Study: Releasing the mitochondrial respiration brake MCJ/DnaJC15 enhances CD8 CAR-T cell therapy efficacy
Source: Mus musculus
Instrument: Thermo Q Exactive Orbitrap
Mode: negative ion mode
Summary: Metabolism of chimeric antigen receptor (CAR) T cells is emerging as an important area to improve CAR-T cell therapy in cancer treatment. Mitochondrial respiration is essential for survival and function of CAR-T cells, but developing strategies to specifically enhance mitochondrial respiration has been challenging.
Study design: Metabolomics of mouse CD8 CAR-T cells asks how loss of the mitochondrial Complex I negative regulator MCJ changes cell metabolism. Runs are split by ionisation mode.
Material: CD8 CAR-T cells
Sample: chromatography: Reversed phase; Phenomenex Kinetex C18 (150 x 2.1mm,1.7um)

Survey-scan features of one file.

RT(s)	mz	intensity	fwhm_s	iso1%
38	195.811	5.3e5	4	-
38	104.035	4.3e5	2	-
38	80.975	4.1e5	2	-
38	78.919	3.5e5	9	-
38	132.886	2.0e5	1	-
38	200.932	1.7e5	1	-
38	87.973	1.6e5	2	-
38	198.934	1.4e5	1	-
38	206.822	1.3e5	1	-
38	262.784	5.7e5	1	-
38	264.781	3.9e5	1	-
38	146.947	3.8e5	2	-
38	208.935	3.6e5	1	-
38	225.986	3.5e5	1	-
38	131.046	3.5e5	1	-
38	189.989	3.3e5	1	-
38	260.787	3.2e5	1	-
38	276.055	2.6e5	1	-
38	82.972	2.2e5	4	-
38	206.001	1.9e5	1	-
38	74.962	1.9e5	1	-
38	156.896	1.3e5	1	-
38	191.986	1.3e5	1	-
38	214.836	4.6e5	1	-
38	119.947	4.6e5	2	-
38	284.775	3.8e5	1	-
38	332.016	3.6e5	1	-
38	154.899	2.1e5	1	-
38	108.902	1.6e5	1	-
38	189.005	1.2e5	1	-
39	452.706	6.2e5	1	-
39	532.719	6.2e5	1	-
39	338.785	6.1e5	1	-
39	470.766	5.8e5	1	-
39	394.747	5.4e5	1	-
39	402.779	5.3e5	1	-
39	460.737	5.1e5	1	-
39	406.773	4.9e5	1	-
39	554.765	4.8e5	2	-
39	360.833	4.0e5	1	-
39	528.725	3.9e5	1	-
39	282.824	3.6e5	1	-
39	358.836	2.8e5	2	-
39	292.845	2.4e5	1	-
39	148.950	1.4e5	1	-
39	300.877	6.3e5	2	-
39	222.868	6.3e5	2	-
39	348.814	5.7e5	1	-
39	600.707	5.6e5	1	-
39	610.736	5.6e5	1	-
39	538.754	5.5e5	2	-
39	496.807	5.5e5	1	-
39	606.741	5.4e5	1	-
39	242.918	5.1e5	2	-
39	358.843	5.0e5	2	-
39	676.726	5.0e5	1	-
39	542.748	4.8e5	2	-
39	666.697	4.6e5	1	-
39	668.694	3.9e5	1	-
39	612.726	3.6e5	1	-
39	624.751	3.6e5	1	-
39	181.966	3.6e5	3	-
39	678.721	3.5e5	1	-
39	486.778	3.3e5	2	-
39	428.820	3.1e5	1	-
39	494.810	2.9e5	1	-
39	498.805	2.9e5	2	-
39	556.764	2.7e5	1	-
39	440.846	2.6e5	2	-
39	426.823	2.6e5	2	-
39	602.700	2.4e5	1	-
39	674.728	2.3e5	1	-
39	172.023	2.2e5	2	-
39	664.700	2.2e5	1	-
39	372.859	2.2e5	1	-
39	226.966	2.1e5	2	-
39	566.792	2.1e5	2	-
39	304.833	1.8e5	3	-
39	586.841	1.5e5	4	-
39	232.915	1.4e5	2	-
39	368.889	1.4e5	3	-
39	642.811	6.0e5	2	-
39	616.770	5.7e5	2	-
39	564.795	5.7e5	2	-
39	484.790	5.6e5	2	-
39	686.754	5.4e5	2	-
39	213.049	5.4e5	3	-
39	458.906	5.1e5	2	-
39	426.831	4.7e5	1	-
39	162.913	4.6e5	2	-
39	622.753	4.6e5	2	-
39	284.086	4.5e5	2	-
39	118.970	4.4e5	2	-
39	416.802	4.4e5	2	-
39	688.748	4.1e5	1	-
39	158.979	3.8e5	2	-
39	680.712	3.7e5	1	-
39	690.741	3.7e5	2	-
39	562.798	3.6e5	2	-
39	552.777	3.6e5	2	-
39	232.897	3.6e5	2	-
39	620.762	3.5e5	2	-
39	700.770	3.4e5	2	-
39	368.872	3.4e5	2	-
39	244.916	3.3e5	2	-
39	634.741	2.9e5	1	-
39	684.757	2.9e5	2	-
39	566.754	2.8e5	2	-
39	460.897	2.8e5	2	-
39	312.864	2.8e5	2	-
39	304.871	2.5e5	2	-
39	372.820	2.3e5	2	-
39	508.834	2.2e5	1	-
39	498.766	2.1e5	2	-
39	588.838	2.0e5	3	-
39	496.769	1.9e5	2	-
39	161.994	1.7e5	2	-
39	172.994	1.7e5	3	-
39	648.757	1.6e5	2	-
39	622.715	1.5e5	2	-
39	370.823	1.5e5	2	-
39	756.735	1.2e5	1	-
39	342.045	1.2e5	2	-
39	394.906	1.2e5	2	-
40	640.814	6.1e5	2	-
40	584.853	6.1e5	2	-
40	436.852	6.1e5	2	-
40	626.799	6.0e5	2	-
40	254.944	5.2e5	2	-
40	636.828	5.1e5	2	-
40	650.843	5.0e5	2	-
40	630.786	4.6e5	2	-
40	344.979	4.5e5	2	-
40	710.799	4.4e5	1	-
40	538.912	4.1e5	2	-
40	448.839	3.9e5	2	-
40	606.899	3.8e5	2	-
40	402.938	3.7e5	2	-
40	184.960	3.7e5	2	-
40	390.881	3.6e5	2	-
40	334.951	3.6e5	2	-
40	646.856	3.6e5	1	-
40	708.802	3.4e5	1	-
40	494.819	3.4e5	2	-
40	638.824	3.1e5	2	-
40	718.830	3.1e5	1	-
40	652.840	3.0e5	1	-
40	440.807	2.9e5	2	-
40	594.882	2.8e5	1	-
40	624.712	2.8e5	2	-
40	660.872	2.8e5	1	-
40	698.773	2.8e5	2	-
40	574.785	2.7e5	1	-
40	616.928	2.7e5	2	-
40	172.958	2.7e5	3	-
40	462.855	2.7e5	2	-
40	382.849	2.6e5	2	-
40	634.780	2.6e5	1	-
40	508.795	2.6e5	2	-
40	596.871	2.6e5	2	-
40	392.909	2.5e5	2	-
40	254.906	2.2e5	2	-
40	302.836	2.2e5	3	-
40	632.744	2.1e5	2	-
40	404.896	2.1e5	2	-
40	438.810	2.1e5	2	-
40	722.818	2.1e5	2	-
40	314.900	2.0e5	2	-
40	352.074	1.9e5	2	-
40	598.868	1.9e5	2	-
40	156.028	1.8e5	2	-
40	532.839	1.8e5	2	-
40	281.037	1.6e5	2	-
40	205.017	1.5e5	3	-
40	649.003	1.5e5	2	-
40	338.995	1.4e5	2	-
40	724.814	1.3e5	2	-
40	512.878	5.6e5	2	-
40	548.940	4.5e5	2	-
40	480.953	4.2e5	2	-
40	203.020	4.0e5	4	-
40	526.894	3.9e5	2	-
40	624.959	3.8e5	2	-
40	458.868	3.8e5	2	-
40	580.866	3.7e5	1	-
40	588.898	3.6e5	2	-
40	528.883	3.2e5	4	-
40	526.855	3.0e5	2	-
40	696.782	3.0e5	2	-
40	242.943	2.9e5	3	-
40	598.829	2.8e5	2	-
40	664.858	2.7e5	2	-
40	732.845	2.6e5	2	-
40	472.883	2.6e5	2	-
40	246.945	2.5e5	2	-
40	540.871	2.5e5	2	-
40	506.798	2.4e5	2	-
40	238.089	2.2e5	2	-
40	191.995	2.2e5	2	-
40	414.925	2.2e5	1	-
